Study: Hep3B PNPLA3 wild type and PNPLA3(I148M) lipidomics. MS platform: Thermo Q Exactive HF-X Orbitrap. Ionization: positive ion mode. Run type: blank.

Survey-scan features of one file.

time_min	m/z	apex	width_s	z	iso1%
1.09	288.9219	4.3e5	5	-	-
1.09	220.9346	2.3e5	4	-	-
1.10	224.0117	2.8e5	4	-	-
2.41	485.1123	7.0e5	5	1	42
2.41	480.1569	5.1e5	5	-	-
2.41	501.0862	4.5e5	4	-	-
2.41	371.1010	3.5e5	5	-	-
2.41	463.1303	2.9e5	4	-	-
2.41	223.0635	2.2e5	4	-	-
2.41	508.1883	2.0e5	3	-	-
3.49	554.1757	1.7e6	4	1	52
3.49	371.1010	9.8e5	4	1	30
3.49	559.1310	4.9e5	4	-	-
3.49	575.1050	4.4e5	4	1	45
3.49	581.1866	4.2e5	4	1	37
3.49	560.1319	3.0e5	4	1	55
3.49	582.2092	2.1e5	4	-	-
3.49	415.1272	2.1e5	4	-	-
4.95	628.1945	2.3e6	4	1	49
4.95	655.2053	5.3e5	5	1	57
4.95	371.1010	3.8e5	6	1	28
4.95	649.1240	3.0e5	6	1	56
4.95	633.1498	3.0e5	5	1	61
6.10	246.2427	4.7e5	1216	-	-
6.18	274.2739	2.9e6	987	1	18
6.22	290.2688	5.9e5	1435	-	-
6.23	406.3289	2.3e5	87	-	-
6.25	659.5130	8.1e5	54	-	-
6.25	541.4502	5.5e5	87	-	-
6.26	848.6312	2.4e5	51	-	-
6.28	302.3052	5.2e5	643	1	21
6.30	572.4635	2.0e5	50	1	26
6.33	482.4049	1.8e6	410	-	-
6.33	688.5202	9.1e5	293	-	-
6.33	716.5513	8.9e5	51	-	-
6.33	804.6040	4.1e5	46	-	-
6.33	384.3258	3.8e5	97	-	-
6.33	391.2835	3.3e5	112	-	-
6.33	761.5816	2.9e5	46	-	-
6.33	439.3819	2.7e5	69	-	-
6.33	327.2011	2.0e5	50	-	-
6.33	355.3204	2.0e5	77	-	-
6.34	584.4730	1.6e6	287	-	-
6.34	527.4346	7.8e5	315	1	23
6.34	820.5986	3.1e5	62	-	-
6.34	453.3976	2.5e5	81	-	-
6.34	297.2418	2.0e5	97	-	-
6.36	628.4991	1.4e6	264	-	-
6.36	720.6520	2.6e5	56	-	-
6.37	748.6843	3.5e5	57	-	-
6.39	614.4835	2.6e6	291	-	-
6.39	570.4573	2.6e6	307	-	-
6.39	683.6082	2.0e6	86	1	51
6.39	540.4467	1.7e6	272	-	-
6.39	556.4416	1.4e6	348	1	34
6.39	644.4942	1.2e6	153	1	37
6.39	790.5881	7.7e5	43	-	-
6.39	732.5461	6.8e5	45	1	47
6.39	776.5723	6.0e5	39	1	37
6.39	483.4083	5.4e5	59	-	-
6.39	497.4239	4.6e5	236	-	-
6.39	663.6397	4.6e5	65	-	-
6.39	393.2974	3.1e5	107	-	-
6.39	413.2660	3.0e5	106	-	-
6.39	283.1751	3.0e5	353	-	-
6.39	684.6594	2.6e5	55	-	-
6.39	469.3925	2.4e5	40	-	-
6.40	600.4679	1.4e6	98	-	-
6.40	743.6406	5.3e5	84	-	-
6.40	717.5552	3.7e5	49	-	-
6.40	513.4189	3.7e5	56	-	-
6.42	702.5361	1.5e6	288	1	39
6.42	629.5025	5.4e5	66	1	26
6.42	689.5239	3.7e5	43	1	29
6.43	702.2132	3.0e6	4	1	61
6.43	729.2243	1.1e6	4	1	45
6.43	722.5883	2.6e5	69	-	-
6.43	726.6120	2.1e5	58	-	-
6.45	512.4156	1.2e6	913	-	-
6.45	761.6992	3.7e5	86	-	-
6.47	716.6293	2.6e5	87	-	-
6.47	878.6408	2.2e5	37	-	-
6.51	701.6189	2.6e7	97	1	48
6.51	718.6458	1.6e6	74	1	50
6.51	739.5739	1.4e6	96	1	45
6.51	747.6772	1.1e6	82	-	-
6.51	571.4608	8.5e5	291	-	-
6.51	601.4711	5.1e5	72	-	-
6.51	760.6646	2.2e5	46	-	-
6.53	723.6007	8.0e6	95	1	48
6.53	745.6563	7.9e6	98	1	39
6.53	665.5975	2.4e6	85	1	48
6.53	658.5097	2.0e6	294	-	-
6.53	699.6034	1.7e6	85	1	55
6.53	438.3787	9.6e5	138	-	-
6.53	452.3943	8.1e5	246	-	-
6.53	760.5774	6.4e5	51	-	-
6.53	759.6721	4.9e5	98	-	-
6.53	774.7097	3.2e5	93	1	66
6.55	746.5620	1.1e6	79	1	45
6.55	721.5846	5.9e5	66	-	-
6.55	680.6376	2.5e5	67	-	-
6.56	615.4869	9.2e5	59	1	23
6.56	760.6922	6.3e5	91	-	-
6.56	834.6143	4.8e5	62	1	47
6.58	732.6615	3.0e5	93	1	57
6.58	645.6287	2.9e5	57	1	43
6.58	744.6455	2.5e5	68	-	-
6.58	664.6428	2.2e5	61	1	39
6.59	681.6502	1.1e7	85	1	48
6.59	526.4312	2.5e6	858	-	-
6.59	725.6874	1.8e6	86	1	49
6.59	672.5252	1.2e6	70	1	40
6.59	468.3893	8.2e5	292	-	-
6.59	585.4764	5.8e5	254	-	-
6.59	800.7232	2.0e5	55	-	-
6.61	496.4205	1.4e6	264	-	-
6.61	679.6350	4.7e5	84	-	-
6.61	791.5917	3.2e5	47	-	-
6.61	377.3024	2.2e5	95	-	-
6.61	830.7700	2.2e5	41	-	-
7.09	441.2974	5.1e5	132	-	-
7.25	709.6813	2.5e5	59	1	50
7.26	338.3415	6.9e5	153	-	-
7.26	751.6321	2.7e5	66	-	-
7.39	729.6502	9.5e5	69	1	45
7.40	773.6881	2.7e5	70	-	-
7.48	776.2321	2.2e6	5	1	70
7.48	803.2428	9.0e5	5	1	68
7.48	747.6775	5.7e5	134	-	-
8.59	850.2513	1.5e6	5	1	84
8.59	877.2621	6.2e5	5	1	68
8.90	679.5749	1.3e6	57	1	50
8.96	658.5961	1.7e6	58	-	-
9.00	659.6010	5.7e5	56	1	26
9.00	674.6195	5.5e5	50	1	47
9.00	695.5485	2.5e5	45	-	-
9.06	657.5929	3.5e6	60	-	-
9.06	639.5823	9.1e5	52	1	49
9.12	637.6242	8.8e5	55	1	49
9.26	705.5905	3.3e5	42	-	-
9.37	727.6457	4.1e5	47	-	-
9.40	201.1096	2.7e5	693	-	-
9.73	924.2699	1.1e6	5	1	90
9.73	951.2809	4.0e5	5	1	89
9.78	300.2016	2.5e5	1056	-	-
9.82	493.4731	2.4e5	195	-	-
9.84	747.6755	3.4e5	5	-	-
10.44	743.6767	1.2e6	27	-	-
10.44	710.6158	3.6e5	25	-	-
10.46	744.6682	3.1e5	37	-	-
10.46	717.6684	3.0e5	34	-	-
10.47	685.6785	3.5e5	19	-	-
10.49	731.6829	2.6e6	32	-	-
10.49	760.6916	4.0e5	50	-	-
10.49	685.5682	2.4e5	19	-	-
10.50	386.3415	6.3e5	25	1	29
10.50	214.4834	2.9e5	30	-	-
10.52	729.6612	1.5e7	32	1	40
10.52	667.6133	9.9e6	30	-	-
10.54	707.6058	1.3e7	32	-	-
10.54	723.5761	1.3e6	20	1	57
10.54	727.6725	1.1e6	23	-	-
10.54	700.6348	3.6e5	31	-	-
10.54	685.5543	3.1e5	26	-	-
10.54	385.3292	2.2e5	32	-	-
10.55	732.6898	7.2e5	31	-	-
10.55	685.6931	3.6e5	28	-	-
10.57	702.6506	6.7e6	28	-	-
10.57	784.7279	4.9e5	23	-	-
10.57	668.6659	2.4e5	20	-	-
10.58	708.6090	6.5e6	30	1	25
10.58	758.7132	9.0e5	24	1	55
10.58	716.6663	6.0e5	27	-	-
10.58	705.5901	2.7e5	30	-	-
10.60	685.6240	4.6e7	30	1	51
10.60	665.6552	1.2e7	28	1	45
10.60	668.6167	5.0e6	27	1	26
10.60	744.6982	1.4e6	26	1	58
10.60	647.6446	8.4e5	22	-	-
10.60	728.6751	6.4e5	23	-	-
10.60	725.5798	3.1e5	22	-	-
10.61	688.6371	1.7e6	30	1	22
10.61	758.6759	1.1e6	29	1	62
10.61	384.3258	8.0e5	34	-	-
10.61	680.4072	2.1e5	25	-	-
10.63	703.6540	3.2e6	28	1	27
10.63	785.7315	2.9e5	22	-	-
10.63	664.6427	2.5e5	29	-	-
10.64	709.6924	1.6e6	30	1	46
10.64	814.7759	5.4e5	24	1	59
10.64	800.7238	2.6e5	32	1	69
10.64	691.6321	2.0e5	12	-	-
10.69	648.6484	4.1e5	28	-	-
10.72	607.3912	3.6e5	32	-	-
10.82	611.1854	2.4e5	26	-	-
10.86	998.2884	1.0e6	5	1	92
10.86	610.1841	3.8e5	32	-	-
10.86	1026.3000	3.0e5	6	1	84
10.86	1025.3000	2.5e5	6	-	-
10.86	999.8697	2.3e5	13	1	74
10.88	256.1753	2.3e5	954	-	-
11.23	747.6781	4.7e5	121	-	-
11.35	700.6403	2.8e5	27	-	-
11.38	793.6083	3.2e5	24	-	-
11.40	607.3910	6.2e5	25	-	-
11.43	699.6396	4.2e5	22	-	-
11.43	551.3287	2.0e5	16	-	-
11.44	737.5093	1.5e6	25	-	-
11.44	736.5428	1.1e6	22	-	-
11.44	721.5069	6.3e5	23	-	-
11.44	666.4633	3.3e5	25	-	-
11.44	1342.9269	3.3e5	16	-	-
11.44	521.5046	2.4e5	212	1	53
11.47	792.6049	6.3e5	25	-	-
11.47	214.4866	2.0e5	9	-	-
11.49	663.4537	1.6e7	25	1	47
11.49	685.4355	3.8e6	25	-	-
11.49	723.5092	3.8e6	25	-	-
11.49	726.4620	1.5e6	25	1	52
11.49	722.5303	1.2e6	25	-	-
11.49	1343.9302	2.9e5	16	-	-
11.49	759.5224	2.2e5	19	-	-
11.50	707.4911	1.0e7	27	1	32
11.50	680.4802	7.2e6	25	1	50
11.50	708.5096	3.2e6	25	1	65
11.50	737.5465	5.8e5	25	1	34
11.50	702.4129	5.7e5	23	1	38
11.50	725.5171	5.4e5	25	-	-
11.50	694.4958	4.5e5	21	-	-
11.50	1370.9483	2.5e5	16	-	-
11.52	687.4420	4.4e5	25	-	-
11.54	736.5059	2.7e6	25	-	-
11.54	762.5573	5.7e5	24	1	52
11.55	724.5135	1.9e6	24	-	-
11.55	695.4994	2.2e5	23	-	-
11.57	738.5128	4.0e5	25	1	19
11.58	665.4601	1.8e6	24	-	-
11.58	701.4095	1.2e6	25	-	-
11.58	608.3940	2.5e5	26	1	31
11.60	686.4389	1.8e6	27	-	-
11.64	522.5973	3.8e5	16	-	-
11.69	999.8708	2.3e5	8	1	55
11.95	1072.3074	6.6e5	6	-	-
11.96	1073.3081	8.3e5	6	1	87
11.96	1100.3190	2.8e5	5	1	76
11.96	1099.3205	2.4e5	6	-	-
12.07	685.2036	1.0e6	19	-	-
12.08	686.2014	7.6e5	18	-	-
12.10	747.6756	4.3e5	33	-	-
12.11	684.2029	1.5e6	19	-	-
12.14	687.2013	3.5e5	18	1	48
12.19	747.6668	3.8e5	5	-	-
12.23	757.6927	1.2e6	16	-	-
12.23	735.6373	1.0e6	15	1	51
12.23	758.7087	4.8e5	20	1	61
12.25	713.6553	3.3e6	16	1	54
12.25	730.6786	9.6e5	25	-	-
12.25	695.6450	5.4e5	15	1	57
12.32	693.6868	7.9e5	14	1	50
12.34	981.8588	2.3e5	30	1	83
12.61	703.6541	3.3e5	14	-	-
12.62	576.5561	2.1e5	25	-	-
12.67	532.4393	3.1e5	19	1	37
12.68	537.3948	7.8e5	17	1	35
12.68	747.6669	3.9e5	9	-	-
12.77	747.6762	4.5e5	32	-	-
12.82	559.5171	2.7e6	28	-	-
12.83	581.5726	7.0e5	18	1	33
12.86	560.5206	1.1e6	19	1	18
12.86	575.4912	2.7e5	19	1	49
12.86	213.1096	2.0e5	78	-	-
12.88	582.5946	2.4e5	21	-	-
12.89	537.5352	5.8e6	28	1	40
12.94	974.9183	3.6e5	7	-	-
12.94	992.9548	3.6e5	9	-	-
12.94	214.4859	3.3e5	13	-	-
12.94	975.9075	2.2e5	9	-	-
12.95	1005.8562	2.1e7	9	1	67
12.95	1027.9118	1.6e7	9	1	85
12.95	1021.8301	3.0e6	9	1	66
12.95	1042.9433	2.0e6	9	1	67
12.95	1041.9278	1.1e6	10	-	-
12.95	965.8635	7.9e5	8	1	67
12.95	1014.9168	4.6e5	9	1	95
12.95	993.9721	2.6e5	9	-	-
12.97	983.8746	9.4e7	8	1	69
12.97	1000.9008	7.7e6	8	1	69
12.97	1113.0251	5.3e5	9	1	104
12.97	1082.9795	4.0e5	9	1	75
12.97	245.9642	2.4e5	9	-	-
12.98	981.8592	1.5e6	11	1	77
12.98	1146.3258	7.7e5	4	1	98
12.98	703.6549	4.4e5	13	-	-
12.98	1056.9692	4.2e5	11	1	106
13.00	998.8857	7.5e5	9	1	67
13.01	1003.8415	5.5e5	7	1	65
13.01	279.2317	2.5e5	51	-	-
13.03	963.9058	1.6e7	8	1	66
13.03	1007.9429	2.2e6	8	1	71
13.03	1025.8969	4.6e5	9	1	75
13.03	1022.9699	2.3e5	7	-	-
13.04	792.1822	6.9e5	11	1	69
13.04	1021.9596	2.0e5	9	-	-
13.07	961.8902	4.7e5	8	1	85
13.15	647.5584	2.6e5	13	-	-
13.18	745.6973	2.2e5	17	-	-
13.22	747.6665	4.1e5	9	-	-
13.23	550.6284	1.9e6	10	1	43
13.23	261.1308	2.5e5	157	-	-
13.25	677.4689	2.8e5	14	-	-
13.29	721.5073	2.6e5	14	-	-
13.43	758.2215	1.5e7	10	1	75
13.45	785.2322	2.3e6	11	1	76
13.55	998.8902	2.0e5	10	1	55
13.72	696.6494	2.1e5	11	-	-
13.73	731.6670	2.8e5	10	-	-
13.84	747.6762	4.8e5	37	-	-
13.85	747.6663	4.7e5	22	-	-
13.88	1012.9098	3.4e5	5	1	38
13.93	1220.3447	6.1e5	5	1	105
13.99	747.6669	4.6e5	5	-	-
14.05	1055.9441	2.1e5	13	-	-
14.11	1056.9540	2.4e5	11	1	49
14.12	1011.9061	9.5e5	11	1	67
14.12	1033.8883	2.3e5	11	1	81
14.17	747.6759	4.6e5	4	-	-
14.20	641.5978	1.3e6	12	1	47
14.20	658.6246	9.8e5	10	1	48
14.23	663.5797	4.6e5	12	1	36
14.23	747.6671	4.4e5	12	-	-
14.24	621.6292	5.2e5	9	1	42
14.26	893.2120	2.0e5	9	1	70
14.27	866.2013	8.5e5	8	1	73
14.41	703.6537	2.9e5	12	-	-
14.59	589.5545	4.9e5	16	-	-
14.59	624.6404	3.2e5	13	1	37
14.59	708.4942	3.1e5	17	-	-
14.61	610.6256	6.5e5	16	-	-
14.62	603.5219	5.3e5	13	1	44
14.62	582.5929	2.1e5	10	-	-
14.64	565.5664	1.2e7	16	1	39
14.64	587.5483	5.1e6	16	1	38
14.64	609.6038	1.5e6	16	1	27
14.64	747.6774	6.8e5	56	-	-
14.65	832.2401	3.1e7	7	1	79
14.65	859.2508	7.0e6	7	1	80
14.65	288.9218	4.3e5	629	-	-
14.65	611.6297	3.4e5	15	-	-
14.65	214.4889	2.7e5	17	-	-
14.65	310.3104	2.5e5	13	-	-
14.73	647.6447	2.3e5	14	-	-
14.76	732.6909	2.0e5	17	-	-
14.80	1294.3636	5.5e5	5	1	107
14.84	730.6787	8.2e5	77	-	-
15.02	505.5094	2.2e5	141	-	-
15.16	748.6833	2.2e5	101	-	-
15.21	747.6735	6.0e5	7	-	-
15.21	424.8965	2.1e5	565	-	-
15.30	942.2184	4.3e5	6	1	77
15.30	940.2200	3.5e5	6	1	82
15.36	563.5333	2.5e5	212	-	-
15.39	356.9091	2.6e5	513	-	-
15.55	747.6754	6.0e5	49	-	-
15.57	1369.3829	5.4e5	5	1	126
15.57	1368.3826	3.5e5	5	-	-
15.60	214.4885	2.5e5	14	-	-
15.60	211.0926	2.2e5	319	-	-
15.61	425.2143	3.1e5	380	-	-
15.63	906.2587	1.8e7	5	1	89
15.63	933.2695	3.9e6	5	1	84
15.63	647.4583	1.0e6	11	-	-
15.63	750.4064	2.7e5	10	1	44
15.67	648.4617	4.3e5	11	1	24
15.70	708.4945	3.3e5	137	-	-
15.70	798.7806	2.6e5	8	-	-
15.72	713.6662	3.2e6	8	1	32
15.72	691.6106	1.9e6	8	1	48
15.72	730.6851	9.5e5	25	-	-
15.72	742.7181	2.9e5	8	1	59
15.73	669.6289	7.3e6	8	1	50
15.73	686.6558	5.7e6	8	1	49
15.73	729.6881	9.1e5	6	-	-
15.73	714.6861	8.8e5	8	-	-
15.73	742.6816	7.3e5	9	-	-
15.73	743.6812	6.5e5	11	-	-
15.73	386.3414	4.9e5	12	1	35
15.73	728.7065	4.8e5	8	-	-
15.75	715.6903	7.0e5	8	1	26
15.75	727.6775	4.0e5	8	-	-
15.76	649.6602	2.8e6	8	1	47
15.76	693.6956	2.7e5	10	-	-
15.84	939.8483	1.5e6	6	1	75
15.84	961.8305	3.4e5	6	1	63
15.84	956.8756	3.0e5	6	1	87
15.85	919.8802	4.4e5	6	1	65
16.03	261.1096	2.0e5	90	-	-
16.05	703.6539	4.3e5	14	-	-
16.14	615.5797	2.5e6	8	1	44
16.14	638.6566	2.2e5	12	1	56
